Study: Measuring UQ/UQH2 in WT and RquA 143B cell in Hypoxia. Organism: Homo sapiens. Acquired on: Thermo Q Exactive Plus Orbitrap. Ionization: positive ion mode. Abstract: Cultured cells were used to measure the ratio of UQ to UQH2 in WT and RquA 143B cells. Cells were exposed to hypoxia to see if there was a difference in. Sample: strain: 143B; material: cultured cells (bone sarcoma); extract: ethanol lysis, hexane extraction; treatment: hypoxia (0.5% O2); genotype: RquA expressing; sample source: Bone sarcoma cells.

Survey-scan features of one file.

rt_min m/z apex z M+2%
9.16 736.557 4.7e4 - -
9.18 802.652 5.6e4 - -
9.19 798.627 7.9e4 - -
9.20 824.643 5.8e4 - -
9.20 800.661 4.8e4 - -
9.23 799.635 3.7e4 - -
9.23 798.651 8.9e4 - -
9.24 790.652 3.8e4 - -
9.26 824.667 6.8e4 - -
9.28 804.579 3.8e4 - -
9.28 798.627 7.9e4 - -
9.30 824.643 5.6e4 - -
9.30 825.672 3.8e4 - -
9.30 844.687 3.7e4 - -
9.30 799.657 3.5e4 - -
9.31 983.278 4.5e4 - -
9.33 798.650 8.3e4 - -
9.33 980.277 8.1e4 1 95
9.33 819.598 3.9e4 - -
9.34 863.684 4.0e4 - -
9.34 742.563 6.2e4 - -
9.35 825.671 4.2e4 - -
9.35 708.525 4.9e4 - -
9.38 616.645 1.1e5 - -
9.38 771.603 5.6e4 - -
9.38 642.657 5.0e4 1 -
9.40 799.635 3.8e4 - -
9.41 617.636 3.8e4 - -
9.43 812.641 1.1e5 - -
9.43 800.661 4.9e4 - -
9.43 790.651 3.9e4 - -
9.43 770.622 1.3e5 - -
9.44 770.599 1.2e5 - -
9.44 798.651 8.7e4 - -
9.45 824.667 7.0e4 - -
9.45 798.627 7.8e4 - -
9.45 863.674 4.9e4 - -
9.47 800.662 5.0e4 - -
9.47 605.536 3.4e4 - -
9.52 824.643 6.2e4 - -
9.52 799.635 3.8e4 - -
9.52 813.649 4.5e4 - -
9.52 790.649 3.8e4 - -
9.53 798.627 8.1e4 - -
9.54 605.534 3.5e4 - -
9.56 616.630 7.7e4 - -
9.56 863.679 3.8e4 - -
9.57 800.663 4.4e4 - -
9.59 616.645 9.7e4 - -
9.59 842.650 3.5e4 1 -
9.59 800.640 5.3e4 1 -
9.59 813.516 4.4e4 - -
9.61 812.615 1.2e5 - -
9.61 800.662 5.2e4 - -
9.61 790.649 3.5e4 - -
9.63 616.630 8.2e4 - -
9.64 802.678 5.2e4 - -
9.64 708.526 4.6e4 - -
9.66 802.655 5.3e4 - -
9.66 799.658 3.9e4 - -
9.66 844.686 3.7e4 - -
9.68 771.604 6.1e4 - -
9.68 615.635 1.5e5 1 20
9.68 605.535 4.0e4 - -
9.69 896.885 3.6e4 - -
9.69 618.623 4.0e4 - -
9.69 826.552 7.2e4 - -
9.69 803.660 4.0e4 - -
9.70 728.519 1.1e5 1 -
9.70 856.581 5.9e4 1 -
9.70 613.341 3.6e4 - -
9.71 890.686 1.4e5 1 -
9.71 918.699 1.4e5 - -
9.71 816.052 1.2e5 - -
9.71 873.699 5.8e4 - -
9.71 746.869 5.0e4 - -
9.71 878.708 1.8e5 - -
9.71 600.509 1.8e5 - -
9.71 879.699 1.1e5 - -
9.71 944.710 8.7e4 - -
9.71 615.623 8.2e4 - -
9.71 714.512 1.6e5 1 -
9.71 972.742 1.5e5 - -
9.71 880.701 1.3e5 - -
9.71 847.635 7.7e4 - -
9.71 698.511 7.1e4 - -
9.71 616.635 4.7e4 - -
9.72 808.044 1.3e5 - -
9.72 929.546 1.2e5 - -
9.72 876.676 1.2e5 - -
9.72 889.674 7.2e4 - -
9.72 833.065 6.4e4 - -
9.72 807.013 1.7e5 - -
9.72 811.070 1.7e5 - -
9.72 779.020 1.6e5 - -
9.72 738.514 1.6e5 1 -
9.72 772.003 1.5e5 - -
9.72 846.653 1.4e5 - -
9.72 890.671 1.1e5 - -
9.72 833.594 1.0e5 - -
9.72 888.516 9.2e4 - -
9.72 639.570 7.9e4 - -
9.72 601.510 7.3e4 - -
9.72 664.488 7.2e4 - -
9.72 825.063 6.9e4 - -
9.72 772.990 1.8e5 - -
9.72 813.052 1.6e5 - -
9.72 764.006 1.4e5 - -
9.72 812.060 1.3e5 - -
9.72 608.512 1.2e5 1 -
9.72 726.536 9.7e4 - -
9.72 737.543 9.7e4 - -
9.72 902.511 9.1e4 - -
9.72 821.449 1.6e5 - -
9.72 799.046 1.5e5 - -
9.72 839.650 1.5e5 - -
9.72 854.505 1.4e5 - -
9.72 655.565 1.4e5 1 -
9.72 878.543 1.1e5 - -
9.72 821.058 1.1e5 - -
9.72 762.036 1.0e5 - -
9.72 829.089 7.9e4 - -
9.72 927.526 7.7e4 - -
9.72 709.542 5.5e4 - -
9.72 808.065 1.6e5 - -
9.72 827.675 1.4e5 - -
9.72 765.020 1.3e5 - -
9.72 843.468 1.2e5 - -
9.72 856.987 1.1e5 - -
9.72 757.573 1.1e5 - -
9.72 664.495 7.3e4 - -
9.73 815.058 1.1e5 - -
9.73 879.514 1.1e5 - -
9.73 896.520 7.1e4 - -
9.73 915.544 7.0e4 - -
9.73 747.022 6.8e4 - -
9.73 816.068 1.8e5 - -
9.73 756.023 1.3e5 - -
9.73 860.643 1.3e5 - -
9.73 882.500 9.4e4 - -
9.73 767.039 8.0e4 - -
9.73 727.567 5.8e4 - -
9.73 835.472 1.7e5 - -
9.73 825.452 1.7e5 - -
9.73 801.063 1.7e5 - -
9.73 853.495 1.7e5 - -
9.73 800.053 1.7e5 - -
9.73 888.502 1.5e5 - -
9.73 820.072 1.5e5 - -
9.73 854.705 1.4e5 - -
9.73 780.036 1.3e5 - -
9.73 832.467 1.2e5 - -
9.73 899.509 1.1e5 1 -
9.73 834.093 9.0e4 - -
9.73 859.465 8.9e4 - -
9.73 865.008 8.3e4 - -
9.73 897.508 7.8e4 - -
9.73 697.390 5.9e4 - -
9.73 825.470 1.7e5 1 -
9.73 889.515 1.7e5 - -
9.73 852.505 1.7e5 - -
9.73 877.538 1.6e5 - -
9.73 832.607 1.5e5 - -
9.73 873.496 1.1e5 - -
9.73 871.508 1.1e5 - -
9.73 870.001 1.1e5 - -
9.73 757.565 1.0e5 - -
9.73 759.033 9.6e4 - -
9.73 884.497 9.0e4 - -
9.73 878.696 8.4e4 - -
9.73 841.010 7.9e4 - -
9.73 758.043 6.8e4 - -
9.73 845.004 6.8e4 - -
9.73 781.040 1.6e5 - -
9.73 761.034 1.4e5 - -
9.73 855.479 1.4e5 - -
9.73 831.479 1.4e5 - -
9.73 763.021 1.3e5 - -
9.73 876.524 1.3e5 2 -
9.73 881.507 1.2e5 - -
9.73 813.070 1.1e5 - -
9.73 846.987 1.1e5 1 -
9.73 801.518 1.1e5 - -
9.73 857.475 1.1e5 - -
9.73 860.468 1.0e5 - -
9.73 868.501 1.0e5 2 -
9.73 627.527 9.8e4 - -
9.73 900.485 9.3e4 - -
9.73 856.000 8.7e4 - -
9.73 854.997 8.1e4 - -
9.73 829.486 7.5e4 - -
9.73 729.582 1.3e5 - -
9.73 886.485 1.1e5 - -
9.73 878.555 1.1e5 - -
9.73 821.463 1.1e5 - -
9.73 885.472 9.8e4 - -
9.73 863.003 9.6e4 - -
9.73 883.496 9.4e4 - -
9.73 752.025 5.8e4 - -
9.74 769.030 1.8e5 1 47
9.74 787.026 1.4e5 - -
9.74 815.078 1.4e5 - -
9.74 697.899 1.2e5 2 -
9.74 942.475 1.1e5 1 -
9.74 766.023 1.1e5 - -
9.74 858.500 1.0e5 - -
9.74 851.000 1.0e5 - -
9.74 849.994 1.0e5 - -
9.74 746.852 7.7e4 - -
9.74 838.000 7.7e4 - -
9.74 844.994 7.6e4 - -
9.74 854.012 7.2e4 - -
9.74 746.037 5.0e4 - -
9.74 819.068 1.7e5 - -
9.74 869.478 1.2e5 - -
9.74 839.499 1.1e5 - -
9.74 865.649 1.1e5 - -
9.74 828.480 9.2e4 - -
9.74 880.512 9.1e4 - -
9.74 871.009 8.1e4 - -
9.74 930.528 7.5e4 - -
9.74 839.990 7.0e4 - -
9.74 748.008 4.9e4 - -
9.74 794.040 1.5e5 - -
9.74 874.504 1.3e5 - -
9.74 754.031 1.2e5 - -
9.74 894.489 1.1e5 - -
9.74 863.994 9.7e4 - -
9.74 866.998 8.4e4 2 -
9.74 841.987 6.1e4 - -
9.74 757.014 6.0e4 - -
9.74 747.001 3.4e4 - -
9.74 792.014 1.6e5 - -
9.74 818.052 1.3e5 - -
9.74 849.000 1.2e5 - -
9.74 760.035 9.7e4 - -
9.74 820.051 8.8e4 - -
9.74 897.493 8.2e4 - -
9.74 830.480 8.0e4 - -
9.74 972.740 7.8e4 - -
9.74 929.530 7.6e4 - -
9.74 760.871 6.8e4 - -
9.74 703.687 6.0e4 - -
9.74 836.499 1.6e5 - -
9.74 768.030 1.5e5 - -
9.74 660.879 1.4e5 2 -
9.74 851.503 1.3e5 - -
9.74 878.532 1.3e5 - -
9.74 845.495 1.2e5 - -
9.74 833.445 1.0e5 - -
9.74 901.510 1.0e5 - -
9.74 763.030 9.7e4 - -
9.74 859.452 9.1e4 - -
9.74 753.028 8.1e4 - -
9.74 766.823 7.9e4 - -
9.74 872.500 7.8e4 - -
9.74 605.819 7.2e4 - -
9.75 793.035 1.3e5 - -
9.75 843.992 9.5e4 - -
9.75 886.500 7.2e4 - -
9.75 605.645 3.9e4 - -
9.75 858.009 7.2e4 - -
9.75 747.034 5.5e4 - -
9.75 626.621 4.4e4 - -
9.75 799.051 9.4e4 - -
9.75 659.872 7.3e4 - -
9.75 838.995 6.9e4 - -
9.75 606.820 5.4e4 - -
9.75 807.599 1.7e5 - -
9.75 840.647 1.7e5 - -
9.75 846.654 9.4e4 - -
9.75 767.036 9.1e4 - -
9.75 661.880 8.3e4 2 -
9.75 941.468 8.2e4 - -
9.75 873.002 6.7e4 - -
9.75 842.994 6.3e4 - -
9.75 944.481 6.1e4 - -
9.75 892.685 1.0e5 1 110
9.75 613.613 6.3e4 - -
9.75 709.549 6.1e4 - -
9.75 664.490 6.1e4 - -
9.75 779.035 6.0e4 - -
9.75 610.590 4.9e4 - -
9.75 752.035 4.5e4 - -
9.75 628.630 4.5e4 - -
9.75 831.696 4.4e4 - -
9.76 879.510 5.8e4 - -
9.76 918.695 5.6e4 - -
9.76 891.688 4.1e4 - -
9.76 775.036 1.0e5 - -
9.76 867.664 8.2e4 - -
9.76 876.677 5.5e4 - -
9.76 776.016 1.0e5 - -
9.76 832.591 9.7e4 - -
9.76 799.043 6.3e4 - -
9.76 861.626 1.1e5 - -
9.76 801.064 6.0e4 - -
9.76 767.050 5.3e4 - -
9.77 840.671 1.4e5 - -
9.77 729.592 1.1e5 - -
9.77 878.698 7.3e4 - -
9.77 869.683 4.8e4 - -
9.77 766.064 4.6e4 - -
9.77 605.331 4.2e4 - -
9.77 858.701 3.9e4 - -
9.77 660.382 8.9e4 - -
9.77 876.506 5.3e4 - -
9.77 605.825 5.1e4 - -
9.77 817.052 4.6e4 - -
9.77 870.510 4.2e4 - -
9.77 829.697 1.3e5 - -
9.77 830.683 8.8e4 - -
9.77 861.643 8.2e4 - -
9.77 630.623 6.6e4 - -
9.77 846.483 5.5e4 - -
9.77 890.516 5.0e4 - -
9.77 827.693 1.4e5 - -
9.77 788.049 8.2e4 - -
9.77 847.475 7.2e4 - -
9.77 785.027 5.8e4 - -
9.77 891.677 5.1e4 - -
9.77 727.553 3.8e4 - -
9.77 789.028 6.4e4 - -
9.77 777.015 5.6e4 - -
9.77 845.495 4.8e4 - -
9.77 791.036 4.7e4 - -
9.77 901.510 4.7e4 - -
9.78 768.024 7.0e4 - -
9.78 787.054 5.3e4 - -
9.78 606.322 5.2e4 - -
9.78 819.065 4.2e4 - -
9.78 698.505 3.6e4 - -
9.78 868.687 9.1e4 - -
9.78 767.040 5.7e4 - -
9.78 613.615 5.2e4 - -
9.78 739.518 4.0e4 - -
9.78 743.561 9.0e4 - -
9.78 774.050 6.0e4 - -
9.78 786.038 4.9e4 - -
9.78 810.075 4.7e4 - -
9.78 882.497 3.9e4 - -
9.78 830.705 7.2e4 - -
9.78 651.392 4.1e4 - -
9.79 872.702 6.7e4 - -
9.79 861.642 6.3e4 - -
9.79 874.499 5.3e4 - -
9.79 631.554 4.8e4 - -
9.79 794.039 4.5e4 - -
9.79 748.254 3.8e4 - -
9.79 863.639 1.4e5 - -
9.79 829.684 1.1e5 - -
9.79 776.033 5.3e4 - -
9.79 803.516 3.9e4 - -
9.79 630.633 6.0e4 - -
9.79 727.563 4.8e4 - -
9.79 760.304 5.2e4 - -
9.79 802.060 4.1e4 - -
9.80 809.077 3.7e4 - -
9.80 838.626 1.3e5 - -
9.80 805.604 7.3e4 - -
9.80 797.039 4.7e4 - -
9.80 790.025 3.8e4 - -
9.80 774.041 3.9e4 - -
9.80 839.656 5.7e4 - -
9.81 885.559 1.0e5 - -
9.81 892.691 5.6e4 - -
9.81 894.692 5.4e4 - -
9.81 890.662 4.0e4 - -
9.81 632.416 4.8e4 2 -
9.81 939.466 4.1e4 - -
9.82 879.513 5.1e4 - -
9.82 760.468 4.7e4 - -
9.82 857.429 4.7e4 - -
9.82 858.451 4.2e4 - -
9.82 886.551 6.3e4 - -
9.82 830.685 5.2e4 - -
9.82 903.564 3.6e4 - -
9.83 890.683 4.2e4 - -
9.83 737.545 4.1e4 - -
9.83 887.567 7.2e4 - -
9.83 838.429 4.7e4 1 -
9.83 766.427 4.3e4 - -
9.83 874.483 4.1e4 - -
9.83 877.503 3.9e4 - -
9.83 940.472 3.5e4 - -
9.83 727.554 3.7e4 - -
9.83 664.482 3.5e4 - -
9.83 805.601 5.8e4 - -
9.83 839.661 4.7e4 - -
9.84 659.376 8.3e4 - -
9.84 840.645 7.0e4 - -
9.84 851.484 6.2e4 - -
9.84 729.580 5.3e4 - -
9.84 830.700 4.6e4 - -
9.84 892.699 4.3e4 - -
9.84 865.645 4.2e4 - -
9.85 856.425 9.2e4 - -
9.85 795.480 5.3e4 - -
9.85 846.657 3.8e4 - -
9.85 880.504 3.5e4 - -
